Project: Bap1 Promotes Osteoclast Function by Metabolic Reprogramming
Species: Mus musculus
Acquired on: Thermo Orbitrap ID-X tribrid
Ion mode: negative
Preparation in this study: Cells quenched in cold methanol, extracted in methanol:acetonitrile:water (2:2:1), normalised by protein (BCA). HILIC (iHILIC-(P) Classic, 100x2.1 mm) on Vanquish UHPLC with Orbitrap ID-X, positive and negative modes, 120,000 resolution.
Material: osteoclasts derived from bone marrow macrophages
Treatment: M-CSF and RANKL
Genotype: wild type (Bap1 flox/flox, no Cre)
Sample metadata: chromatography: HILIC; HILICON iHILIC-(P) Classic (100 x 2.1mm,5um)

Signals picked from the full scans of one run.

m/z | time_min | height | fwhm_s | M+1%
373.173 | 4.32 | 3.3e4 | 9 | 13
173.082 | 4.32 | 3.3e4 | 7 | -
203.082 | 4.32 | 3.3e4 | 5 | -
399.236 | 4.32 | 1.6e4 | 11 | -
385.257 | 4.32 | 1.5e4 | 14 | 19
583.346 | 4.32 | 6.6e3 | 9 | -
270.813 | 4.32 | 6.2e3 | 54 | -
215.056 | 4.32 | 6.1e3 | 24 | -
167.058 | 4.32 | 5.2e3 | 47 | -
427.184 | 4.32 | 5.1e3 | 12 | -
186.083 | 4.32 | 3.7e3 | 9 | -
507.732 | 4.32 | 3.7e3 | 9 | -
456.257 | 4.32 | 3.7e3 | 7 | -
408.162 | 4.32 | 3.2e3 | 16 | -
184.062 | 4.32 | 3.2e3 | 19 | -
291.121 | 4.32 | 3.2e3 | 9 | -
117.030 | 4.32 | 3.0e3 | 11 | -
132.012 | 4.32 | 2.9e3 | 23 | -
146.926 | 4.32 | 2.9e3 | 32 | -
105.046 | 4.32 | 2.4e3 | 19 | -
140.072 | 4.32 | 2.2e3 | 12 | -
158.036 | 4.32 | 1.9e3 | 14 | -
307.041 | 4.32 | 1.9e3 | 16 | -
357.250 | 4.35 | 4.1e4 | 16 | 21
93.009 | 4.35 | 3.4e4 | 14 | -
259.005 | 4.35 | 2.6e4 | 7 | -
332.146 | 4.35 | 9.6e3 | 12 | -
282.121 | 4.35 | 9.4e3 | 7 | -
144.030 | 4.35 | 3.9e3 | 32 | -
529.337 | 4.35 | 3.9e3 | 16 | -
731.884 | 4.35 | 3.2e3 | 9 | 127
312.131 | 4.35 | 2.9e3 | 14 | -
136.077 | 4.35 | 2.8e3 | 49 | -
231.088 | 4.35 | 2.8e3 | 25 | -
213.150 | 4.35 | 2.6e3 | 12 | -
108.045 | 4.35 | 2.6e3 | 51 | -
189.077 | 4.35 | 2.5e3 | 42 | -
186.114 | 4.35 | 2.1e3 | 12 | -
457.205 | 4.35 | 2.1e3 | 7 | -
112.052 | 4.38 | 3.4e4 | 46 | 5
371.230 | 4.38 | 2.7e4 | 12 | 19
116.050 | 4.38 | 1.3e4 | 5 | 17
601.358 | 4.38 | 1.1e4 | 11 | 38
292.115 | 4.38 | 8.3e3 | 11 | -
168.024 | 4.38 | 6.6e3 | 7 | -
258.110 | 4.38 | 4.1e3 | 7 | -
141.021 | 4.38 | 3.5e3 | 12 | -
175.061 | 4.38 | 3.4e3 | 46 | -
555.350 | 4.38 | 2.8e3 | 11 | -
156.946 | 4.38 | 2.7e3 | 30 | -
704.398 | 4.38 | 2.5e3 | 7 | -
132.020 | 4.38 | 2.4e3 | 47 | -
115.030 | 4.38 | 1.9e3 | 21 | -
159.103 | 4.38 | 1.7e3 | 23 | -
183.103 | 4.38 | 1.6e3 | 11 | -
76.970 | 4.41 | 4.1e4 | 19 | -
82.041 | 4.41 | 7.6e3 | 58 | -
348.123 | 4.41 | 6.1e3 | 9 | -
225.065 | 4.41 | 5.8e3 | 9 | -
142.066 | 4.41 | 5.5e3 | 11 | -
168.050 | 4.41 | 4.9e3 | 37 | -
330.142 | 4.41 | 4.8e3 | 7 | -
187.038 | 4.41 | 4.5e3 | 12 | -
376.119 | 4.41 | 4.1e3 | 9 | -
143.071 | 4.41 | 4.0e3 | 38 | -
359.157 | 4.41 | 2.7e3 | 28 | -
133.052 | 4.41 | 2.5e3 | 9 | -
150.042 | 4.41 | 2.4e3 | 11 | -
166.051 | 4.41 | 2.4e3 | 16 | -
159.093 | 4.41 | 2.2e3 | 9 | -
138.056 | 4.41 | 2.1e3 | 12 | -
95.980 | 4.44 | 3.1e4 | 18 | -
151.061 | 4.44 | 3.1e4 | 11 | -
74.025 | 4.44 | 2.9e4 | 25 | -
114.936 | 4.44 | 2.9e4 | 18 | -
116.050 | 4.44 | 1.8e4 | 7 | 16
179.056 | 4.44 | 1.7e4 | 7 | -
539.357 | 4.44 | 1.5e4 | 11 | 20
93.001 | 4.44 | 1.2e4 | 54 | -
571.130 | 4.44 | 1.1e4 | 9 | -
456.294 | 4.44 | 1.0e4 | 12 | 31
405.214 | 4.44 | 8.5e3 | 9 | -
577.281 | 4.44 | 7.4e3 | 9 | -
144.975 | 4.44 | 6.6e3 | 52 | -
496.325 | 4.44 | 5.4e3 | 12 | -
557.341 | 4.44 | 5.3e3 | 18 | -
499.326 | 4.44 | 5.0e3 | 12 | -
442.303 | 4.44 | 4.4e3 | 16 | -
171.139 | 4.44 | 4.1e3 | 23 | -
173.045 | 4.44 | 4.1e3 | 71 | -
468.319 | 4.44 | 3.5e3 | 11 | -
486.305 | 4.44 | 3.5e3 | 25 | -
184.073 | 4.44 | 3.4e3 | 11 | -
172.063 | 4.44 | 3.2e3 | 25 | -
470.309 | 4.44 | 3.2e3 | 14 | -
336.898 | 4.44 | 3.0e3 | 25 | -
492.283 | 4.44 | 3.0e3 | 9 | -
120.067 | 4.44 | 2.9e3 | 32 | -
508.234 | 4.44 | 2.6e3 | 12 | -
289.129 | 4.44 | 2.3e3 | 12 | -
